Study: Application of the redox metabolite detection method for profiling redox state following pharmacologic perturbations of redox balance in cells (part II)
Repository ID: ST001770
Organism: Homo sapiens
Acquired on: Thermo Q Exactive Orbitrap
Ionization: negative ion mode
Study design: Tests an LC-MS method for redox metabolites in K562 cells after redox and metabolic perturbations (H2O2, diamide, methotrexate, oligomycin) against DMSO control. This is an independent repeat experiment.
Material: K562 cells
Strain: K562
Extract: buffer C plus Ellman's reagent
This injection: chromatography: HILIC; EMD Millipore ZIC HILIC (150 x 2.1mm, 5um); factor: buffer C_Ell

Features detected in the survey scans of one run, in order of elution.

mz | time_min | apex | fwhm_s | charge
563.987 | 4.94 | 3.7e5 | 7 | -
257.868 | 4.96 | 3.4e5 | 9 | -
562.994 | 4.97 | 4.7e5 | 9 | -
394.751 | 4.97 | 4.5e5 | 9 | -
257.939 | 4.97 | 3.4e5 | 9 | -
395.174 | 5.01 | 7.1e5 | 9 | -
171.103 | 5.01 | 4.5e5 | 15 | -
87.996 | 5.01 | 4.0e5 | 13 | -
592.002 | 5.01 | 3.4e5 | 11 | -
495.893 | 5.01 | 2.5e5 | 9 | -
395.016 | 5.04 | 4.1e5 | 11 | -
372.957 | 5.06 | 2.7e5 | 9 | -
158.998 | 5.08 | 6.9e5 | 11 | -
814.922 | 5.08 | 6.8e5 | 28 | -
200.011 | 5.08 | 6.7e5 | 26 | -
231.012 | 5.08 | 5.4e5 | 6 | -
227.202 | 5.08 | 4.5e5 | 14 | -
84.331 | 5.08 | 4.2e5 | 28 | -
625.952 | 5.08 | 4.1e5 | 9 | -
122.001 | 5.08 | 3.8e5 | 23 | -
246.024 | 5.08 | 3.2e5 | 9 | -
395.057 | 5.08 | 3.0e5 | 6 | -
290.013 | 5.08 | 2.5e5 | 15 | -
365.992 | 5.11 | 6.0e5 | 29 | -
95.014 | 5.11 | 5.6e5 | 19 | -
283.264 | 5.11 | 4.9e5 | 24 | -
154.963 | 5.11 | 2.5e5 | 15 | -
261.010 | 5.11 | 2.3e5 | 11 | -
367.007 | 5.11 | 1.9e5 | 14 | -
394.884 | 5.11 | 1.4e5 | 6 | -
103.040 | 5.15 | 1.0e6 | 15 | -
196.041 | 5.15 | 6.5e5 | 26 | -
180.993 | 5.15 | 5.6e5 | 13 | -
834.906 | 5.15 | 5.2e5 | 19 | -
187.023 | 5.15 | 4.5e5 | 26 | -
316.040 | 5.15 | 3.7e5 | 20 | -
336.021 | 5.15 | 1.9e5 | 6 | -
84.332 | 5.18 | 5.3e5 | 28 | -
91.040 | 5.18 | 5.0e5 | 13 | -
282.252 | 5.18 | 3.2e5 | 9 | -
84.444 | 5.18 | 1.7e5 | 21 | -
362.970 | 5.22 | 5.7e5 | 15 | -
81.046 | 5.22 | 5.1e5 | 49 | -
247.011 | 5.22 | 4.3e5 | 19 | -
394.923 | 5.22 | 3.5e5 | 6 | -
228.001 | 5.22 | 2.8e5 | 15 | -
259.997 | 5.22 | 2.0e5 | 6 | -
84.443 | 5.22 | 1.8e5 | 17 | -
227.998 | 5.22 | 1.6e5 | 6 | -
246.018 | 5.24 | 8.4e5 | 29 | -
171.103 | 5.26 | 3.1e5 | 26 | -
278.983 | 5.26 | 2.4e5 | 6 | -
171.988 | 5.26 | 2.2e5 | 9 | -
115.040 | 5.26 | 1.8e5 | 9 | -
241.217 | 5.26 | 1.8e5 | 4 | -
395.030 | 5.26 | 1.4e5 | 6 | -
278.020 | 5.26 | 1.3e5 | 6 | -
279.233 | 5.26 | 1.1e5 | 4 | -
394.908 | 5.26 | 1.0e5 | 6 | -
363.012 | 5.28 | 2.2e5 | 6 | -
275.001 | 5.29 | 3.4e5 | 11 | -
362.975 | 5.29 | 3.1e5 | 19 | -
180.034 | 5.29 | 2.2e5 | 49 | -
297.048 | 5.29 | 1.9e5 | 11 | -
269.249 | 5.29 | 1.1e5 | 9 | -
320.007 | 5.31 | 2.6e5 | 9 | -
780.952 | 5.33 | 8.8e5 | 23 | 1
130.082 | 5.33 | 7.0e5 | 6 | -
235.122 | 5.33 | 3.7e5 | 20 | -
85.029 | 5.33 | 3.1e5 | 11 | -
154.981 | 5.33 | 2.6e5 | 23 | -
250.145 | 5.33 | 1.5e5 | 11 | -
380.986 | 5.33 | 1.5e5 | 6 | -
239.140 | 5.33 | 1.3e5 | 6 | -
256.237 | 5.33 | 1.3e5 | 21 | -
248.002 | 5.33 | 1.2e5 | 6 | -
223.029 | 5.33 | 1.0e5 | 11 | -
761.971 | 5.36 | 1.0e6 | 32 | -
121.029 | 5.36 | 4.1e5 | 32 | -
274.998 | 5.36 | 4.1e5 | 15 | -
462.919 | 5.36 | 3.9e5 | 28 | 1
748.980 | 5.36 | 3.6e5 | 17 | -
593.978 | 5.36 | 3.3e5 | 17 | -
80.780 | 5.36 | 3.2e5 | 19 | -
89.019 | 5.36 | 3.0e5 | 9 | -
286.919 | 5.36 | 2.4e5 | 11 | -
80.779 | 5.36 | 2.2e5 | 23 | -
295.886 | 5.36 | 1.6e5 | 6 | -
385.979 | 5.36 | 1.5e5 | 13 | -
340.204 | 5.36 | 1.2e5 | 9 | -
626.955 | 5.36 | 9.7e4 | 9 | -
428.934 | 5.36 | 9.4e4 | 13 | -
394.755 | 5.36 | 8.8e4 | 6 | -
555.022 | 5.40 | 7.6e5 | 26 | 1
130.092 | 5.40 | 7.5e5 | 11 | -
586.994 | 5.40 | 6.9e5 | 41 | 1
130.093 | 5.40 | 6.9e5 | 13 | -
131.084 | 5.40 | 6.1e5 | 13 | -
130.083 | 5.40 | 6.0e5 | 9 | -
802.934 | 5.40 | 3.6e5 | 21 | -
339.201 | 5.40 | 3.1e5 | 65 | -
425.989 | 5.40 | 2.9e5 | 23 | -
275.029 | 5.40 | 2.8e5 | 9 | -
263.023 | 5.40 | 1.8e5 | 15 | -
253.218 | 5.40 | 1.7e5 | 6 | -
299.035 | 5.40 | 1.6e5 | 21 | -
342.599 | 5.40 | 1.3e5 | 6 | -
460.970 | 5.40 | 1.2e5 | 6 | -
379.098 | 5.40 | 1.0e5 | 9 | -
265.147 | 5.40 | 9.6e4 | 6 | -
539.025 | 5.40 | 9.0e4 | 4 | -
553.004 | 5.42 | 1.0e6 | 28 | 1
325.185 | 5.43 | 5.8e5 | 44 | -
241.218 | 5.43 | 1.9e5 | 9 | -
235.171 | 5.43 | 1.9e5 | 15 | -
311.995 | 5.43 | 1.3e5 | 6 | -
275.033 | 5.43 | 1.2e5 | 6 | -
427.941 | 5.43 | 1.2e5 | 13 | -
294.994 | 5.43 | 1.1e5 | 9 | -
239.060 | 5.43 | 9.5e4 | 4 | -
277.943 | 5.43 | 8.0e4 | 4 | -
384.976 | 5.47 | 1.0e6 | 23 | -
382.966 | 5.47 | 1.8e5 | 6 | -
112.052 | 5.47 | 1.7e5 | 58 | -
297.153 | 5.47 | 1.6e5 | 19 | -
258.079 | 5.47 | 1.2e5 | 6 | -
337.013 | 5.47 | 1.1e5 | 6 | -
257.089 | 5.47 | 9.8e4 | 10 | -
321.000 | 5.47 | 9.5e4 | 9 | -
395.173 | 5.47 | 9.4e4 | 11 | -
245.039 | 5.47 | 9.4e4 | 11 | -
89.002 | 5.50 | 5.8e5 | 15 | -
179.056 | 5.50 | 5.4e5 | 26 | -
229.958 | 5.50 | 1.6e5 | 6 | -
395.995 | 5.50 | 1.3e5 | 11 | -
336.328 | 5.50 | 1.1e5 | 6 | -
459.327 | 5.50 | 1.1e5 | 9 | -
319.598 | 5.50 | 1.0e5 | 6 | -
261.974 | 5.50 | 1.0e5 | 4 | -
226.084 | 5.50 | 9.1e4 | 6 | -
371.067 | 5.50 | 8.6e4 | 9 | -
596.065 | 5.50 | 8.4e4 | 6 | -
71.014 | 5.54 | 7.0e5 | 13 | -
89.015 | 5.54 | 5.0e5 | 19 | -
90.030 | 5.54 | 4.7e5 | 28 | -
73.030 | 5.54 | 4.3e5 | 41 | -
566.111 | 5.54 | 2.0e5 | 11 | -
88.909 | 5.54 | 1.9e5 | 19 | -
279.233 | 5.54 | 1.6e5 | 6 | -
574.082 | 5.54 | 1.4e5 | 19 | -
288.918 | 5.54 | 1.2e5 | 9 | -
239.060 | 5.54 | 1.2e5 | 11 | -
352.016 | 5.54 | 1.0e5 | 4 | -
633.026 | 5.54 | 7.8e4 | 4 | -
89.002 | 5.58 | 1.0e6 | 11 | -
89.047 | 5.58 | 8.0e5 | 9 | -
89.029 | 5.58 | 6.2e5 | 41 | -
263.041 | 5.58 | 4.7e5 | 18 | -
169.098 | 5.58 | 2.8e5 | 39 | -
583.015 | 5.58 | 2.3e5 | 15 | 1
233.155 | 5.58 | 2.1e5 | 15 | -
189.046 | 5.58 | 1.5e5 | 11 | -
239.140 | 5.58 | 1.3e5 | 50 | -
241.218 | 5.58 | 1.2e5 | 6 | -
277.975 | 5.58 | 8.8e4 | 6 | -
250.145 | 5.58 | 8.7e4 | 9 | -
269.024 | 5.58 | 7.2e4 | 4 | -
351.012 | 5.61 | 3.0e5 | 26 | -
598.082 | 5.61 | 2.9e5 | 12 | 1
89.139 | 5.61 | 2.5e5 | 21 | -
115.021 | 5.61 | 2.0e5 | 19 | -
342.599 | 5.61 | 1.9e5 | 11 | -
424.968 | 5.61 | 1.7e5 | 26 | -
138.002 | 5.61 | 1.7e5 | 28 | -
89.010 | 5.61 | 1.6e5 | 17 | -
107.991 | 5.61 | 1.2e5 | 15 | -
297.244 | 5.61 | 1.1e5 | 6 | -
620.066 | 5.61 | 1.1e5 | 9 | -
321.001 | 5.61 | 1.1e5 | 6 | -
380.987 | 5.61 | 9.7e4 | 6 | -
588.990 | 5.61 | 8.1e4 | 11 | -
588.091 | 5.61 | 7.6e4 | 9 | -
522.912 | 5.61 | 7.6e4 | 19 | -
274.980 | 5.61 | 7.6e4 | 4 | -
249.150 | 5.61 | 7.2e4 | 6 | -
89.031 | 5.65 | 5.6e5 | 15 | -
89.016 | 5.65 | 4.2e5 | 19 | -
245.030 | 5.65 | 2.1e5 | 20 | -
432.921 | 5.65 | 1.4e5 | 6 | -
116.929 | 5.65 | 1.4e5 | 11 | -
551.042 | 5.65 | 1.3e5 | 17 | -
561.990 | 5.65 | 9.3e4 | 6 | -
378.971 | 5.65 | 8.4e4 | 6 | -
284.268 | 5.65 | 8.1e4 | 6 | -
352.972 | 5.65 | 7.6e4 | 13 | -
472.942 | 5.65 | 7.5e4 | 4 | -
288.054 | 5.65 | 7.0e4 | 6 | -
342.097 | 5.68 | 3.6e5 | 9 | -
584.978 | 5.68 | 3.5e5 | 32 | 1
100.986 | 5.68 | 3.3e5 | 67 | -
417.951 | 5.68 | 2.5e5 | 19 | -
217.036 | 5.68 | 2.1e5 | 17 | -
213.982 | 5.68 | 1.8e5 | 15 | -
418.943 | 5.68 | 1.4e5 | 15 | -
264.161 | 5.68 | 1.3e5 | 9 | -
294.180 | 5.68 | 9.2e4 | 6 | -
458.936 | 5.68 | 8.6e4 | 6 | -
288.918 | 5.68 | 8.0e4 | 11 | -
309.985 | 5.68 | 7.9e4 | 6 | -
238.109 | 5.68 | 7.5e4 | 6 | -
492.942 | 5.68 | 7.4e4 | 6 | -
340.204 | 5.68 | 6.2e4 | 11 | -
89.046 | 5.72 | 8.2e5 | 11 | -
89.030 | 5.72 | 4.0e5 | 17 | -
89.034 | 5.72 | 3.9e5 | 15 | -
456.940 | 5.72 | 3.7e5 | 20 | -
89.035 | 5.72 | 3.6e5 | 17 | -
91.031 | 5.72 | 2.7e5 | 9 | -
334.096 | 5.72 | 1.0e5 | 14 | -
223.028 | 5.72 | 9.6e4 | 6 | -
235.134 | 5.72 | 7.8e4 | 11 | -
249.150 | 5.72 | 6.8e4 | 6 | -
256.029 | 5.72 | 6.7e4 | 6 | -
263.023 | 5.72 | 6.7e4 | 6 | -
241.145 | 5.72 | 5.8e4 | 9 | -
199.171 | 5.75 | 2.7e5 | 205 | -
459.328 | 5.75 | 1.1e5 | 20 | -
304.104 | 5.75 | 1.0e5 | 13 | -
460.902 | 5.75 | 7.8e4 | 25 | -
309.102 | 5.75 | 7.5e4 | 6 | -
245.112 | 5.75 | 7.3e4 | 6 | -
342.017 | 5.75 | 6.5e4 | 9 | -
274.980 | 5.75 | 6.1e4 | 6 | -
137.105 | 5.79 | 1.0e6 | 15 | -
221.013 | 5.79 | 6.9e5 | 7 | -
89.003 | 5.79 | 6.5e5 | 9 | -
289.038 | 5.79 | 6.3e5 | 30 | 1
421.227 | 5.79 | 4.9e5 | 24 | 1
146.046 | 5.79 | 4.7e5 | 32 | -
247.063 | 5.79 | 4.3e5 | 10 | 1
288.041 | 5.79 | 2.7e5 | 5 | -
458.903 | 5.79 | 1.8e5 | 30 | -
349.059 | 5.79 | 1.5e5 | 7 | -
820.576 | 5.79 | 1.3e5 | 13 | -
326.188 | 5.79 | 1.3e5 | 6 | -
288.053 | 5.79 | 1.1e5 | 6 | -
246.067 | 5.79 | 1.1e5 | 9 | -
283.164 | 5.79 | 9.6e4 | 6 | -
323.157 | 5.79 | 8.1e4 | 6 | -
245.039 | 5.79 | 7.5e4 | 12 | -
394.757 | 5.79 | 7.5e4 | 4 | -
390.049 | 5.79 | 6.5e4 | 11 | -
237.125 | 5.83 | 8.3e5 | 50 | -
131.084 | 5.83 | 3.4e5 | 15 | -
294.994 | 5.83 | 2.5e5 | 17 | -
125.047 | 5.83 | 2.3e5 | 13 | -
480.073 | 5.83 | 2.0e5 | 7 | 1
171.103 | 5.83 | 2.0e5 | 39 | -
205.160 | 5.83 | 1.3e5 | 39 | -
343.968 | 5.83 | 1.3e5 | 32 | -
134.047 | 5.83 | 1.1e5 | 37 | -
114.020 | 5.83 | 9.8e4 | 6 | -
242.176 | 5.83 | 9.4e4 | 5 | -
242.104 | 5.83 | 5.9e4 | 6 | -
537.009 | 5.83 | 5.8e4 | 6 | -
122.968 | 5.86 | 1.3e5 | 15 | -
267.074 | 5.86 | 1.2e5 | 14 | -
168.013 | 5.86 | 1.1e5 | 22 | -
628.038 | 5.86 | 9.6e4 | 27 | -
534.026 | 5.86 | 7.0e4 | 10 | -
229.083 | 5.86 | 6.6e4 | 13 | -
628.944 | 5.86 | 6.1e4 | 37 | -
143.108 | 5.90 | 8.1e5 | 77 | -
165.077 | 5.90 | 6.3e5 | 13 | -
99.009 | 5.90 | 5.5e5 | 17 | -
116.072 | 5.90 | 5.0e5 | 13 | -
101.061 | 5.90 | 3.2e5 | 173 | -
178.072 | 5.90 | 2.5e5 | 15 | -
263.095 | 5.90 | 2.2e5 | 10 | -
226.084 | 5.90 | 1.4e5 | 12 | -
238.128 | 5.90 | 1.3e5 | 14 | -
170.997 | 5.90 | 1.2e5 | 24 | -
122.025 | 5.90 | 8.2e4 | 30 | -
230.990 | 5.90 | 8.0e4 | 10 | -
297.883 | 5.90 | 7.7e4 | 19 | -
235.170 | 5.90 | 7.6e4 | 7 | -
269.249 | 5.90 | 6.5e4 | 70 | -
222.982 | 5.90 | 6.3e4 | 4 | -
226.013 | 5.90 | 6.1e4 | 6 | -
121.030 | 5.93 | 5.7e5 | 65 | -
365.091 | 5.93 | 1.5e5 | 10 | -
116.929 | 5.93 | 1.2e5 | 28 | -
102.056 | 5.93 | 9.9e4 | 13 | -
130.051 | 5.93 | 9.5e4 | 9 | -
110.025 | 5.93 | 8.8e4 | 30 | -
167.058 | 5.93 | 8.3e4 | 13 | -
223.029 | 5.93 | 8.0e4 | 12 | -
333.019 | 5.93 | 7.3e4 | 9 | -
163.062 | 5.93 | 7.0e4 | 9 | -
238.109 | 5.93 | 6.9e4 | 7 | -
105.046 | 5.93 | 6.8e4 | 26 | -
612.948 | 5.93 | 6.8e4 | 17 | 1
293.998 | 5.93 | 6.3e4 | 7 | -
147.030 | 5.97 | 8.5e5 | 11 | -
112.988 | 5.97 | 4.0e5 | 9 | -
78.986 | 5.97 | 3.3e5 | 34 | -
856.890 | 5.97 | 7.3e4 | 22 | -
814.921 | 5.97 | 6.3e4 | 9 | -
225.065 | 6.01 | 3.7e5 | 20 | 1
340.071 | 6.01 | 2.3e5 | 14 | 1
430.157 | 6.01 | 6.8e4 | 10 | -
265.057 | 6.01 | 6.8e4 | 12 | -
102.020 | 6.04 | 2.6e5 | 9 | -
608.975 | 6.04 | 1.5e5 | 19 | -
322.060 | 6.04 | 1.4e5 | 13 | -
235.040 | 6.04 | 9.5e4 | 22 | -
384.098 | 6.04 | 6.6e4 | 15 | -
152.036 | 6.04 | 6.5e4 | 17 | -
166.023 | 6.04 | 6.4e4 | 26 | -
643.021 | 6.06 | 1.2e5 | 13 | 1
226.997 | 6.08 | 6.6e5 | 22 | -
214.120 | 6.08 | 5.3e5 | 17 | -
429.153 | 6.08 | 2.4e5 | 16 | -
228.994 | 6.08 | 2.2e5 | 18 | -
399.082 | 6.08 | 1.7e5 | 12 | 1
194.991 | 6.08 | 1.2e5 | 22 | -
287.008 | 6.08 | 9.2e4 | 21 | -
377.101 | 6.08 | 8.5e4 | 10 | -
179.989 | 6.08 | 7.7e4 | 22 | -
203.073 | 6.08 | 7.5e4 | 15 | -
172.025 | 6.08 | 6.8e4 | 15 | -
141.092 | 6.08 | 6.5e4 | 13 | -
320.082 | 6.08 | 6.2e4 | 12 | -
130.015 | 6.08 | 6.2e4 | 11 | -
142.066 | 6.08 | 6.1e4 | 11 | -
72.993 | 6.08 | 5.8e4 | 24 | -
176.028 | 6.08 | 5.8e4 | 22 | -
347.026 | 6.10 | 1.0e6 | 16 | 1
99.009 | 6.11 | 1.1e6 | 22 | -
112.988 | 6.11 | 7.5e5 | 9 | 1
354.108 | 6.11 | 2.9e5 | 13 | -
154.058 | 6.11 | 2.8e5 | 19 | -
177.041 | 6.11 | 2.1e5 | 41 | -
364.053 | 6.11 | 1.7e5 | 14 | -
355.053 | 6.11 | 1.2e5 | 27 | -
193.024 | 6.11 | 1.0e5 | 19 | -
100.041 | 6.11 | 9.9e4 | 19 | -
373.023 | 6.11 | 9.6e4 | 15 | -
414.171 | 6.11 | 8.7e4 | 13 | -
550.106 | 6.11 | 7.5e4 | 14 | -
88.004 | 6.11 | 7.2e4 | 28 | -
288.061 | 6.11 | 7.0e4 | 16 | -
321.047 | 6.11 | 6.1e4 | 19 | -
233.031 | 6.15 | 9.0e5 | 28 | 1
116.051 | 6.15 | 1.5e5 | 15 | -
185.112 | 6.15 | 9.4e4 | 35 | -
157.087 | 6.15 | 8.7e4 | 35 | -
349.059 | 6.15 | 7.3e4 | 14 | -
98.025 | 6.15 | 6.9e4 | 22 | -
191.039 | 6.15 | 6.4e4 | 19 | -
505.133 | 6.17 | 6.1e4 | 14 | -
342.097 | 6.19 | 5.3e5 | 15 | 2
102.020 | 6.19 | 3.3e5 | 13 | -
272.026 | 6.19 | 1.2e5 | 14 | -
115.004 | 6.19 | 9.8e4 | 26 | -
239.078 | 6.19 | 8.4e4 | 32 | -
264.013 | 6.19 | 8.0e4 | 14 | -
137.036 | 6.19 | 6.3e4 | 26 | -
685.205 | 6.22 | 5.4e5 | 15 | 1
324.034 | 6.22 | 3.0e5 | 18 | -
401.058 | 6.22 | 1.7e5 | 22 | -
148.063 | 6.22 | 1.5e5 | 13 | -
567.973 | 6.22 | 1.3e5 | 23 | -
342.045 | 6.22 | 1.0e5 | 18 | -
250.033 | 6.22 | 1.0e5 | 18 | -
213.997 | 6.22 | 9.7e4 | 11 | -
154.015 | 6.22 | 8.3e4 | 28 | -
113.025 | 6.22 | 6.3e4 | 15 | -
185.155 | 6.22 | 6.0e4 | 28 | -
395.000 | 6.22 | 6.0e4 | 7 | -
201.997 | 6.22 | 6.0e4 | 13 | -
405.030 | 6.22 | 5.9e4 | 9 | -
475.059 | 6.24 | 8.1e4 | 13 | -
115.076 | 6.26 | 4.7e5 | 110 | -
146.966 | 6.26 | 3.6e5 | 11 | -
411.128 | 6.26 | 1.8e5 | 13 | 1
525.119 | 6.26 | 1.7e5 | 24 | 1
183.987 | 6.26 | 1.6e5 | 13 | -
280.044 | 6.26 | 1.5e5 | 18 | -
268.044 | 6.26 | 1.2e5 | 18 | -
90.971 | 6.26 | 9.2e4 | 28 | -
289.102 | 6.26 | 6.9e4 | 13 | -
213.013 | 6.29 | 7.3e5 | 13 | -
333.092 | 6.29 | 5.0e5 | 14 | 1
253.032 | 6.29 | 2.7e5 | 12 | -
270.102 | 6.29 | 1.4e5 | 24 | -
501.925 | 6.29 | 8.4e4 | 8 | -
273.076 | 6.29 | 7.3e4 | 9 | -
301.042 | 6.31 | 9.4e4 | 10 | -
135.971 | 6.33 | 4.0e5 | 108 | -
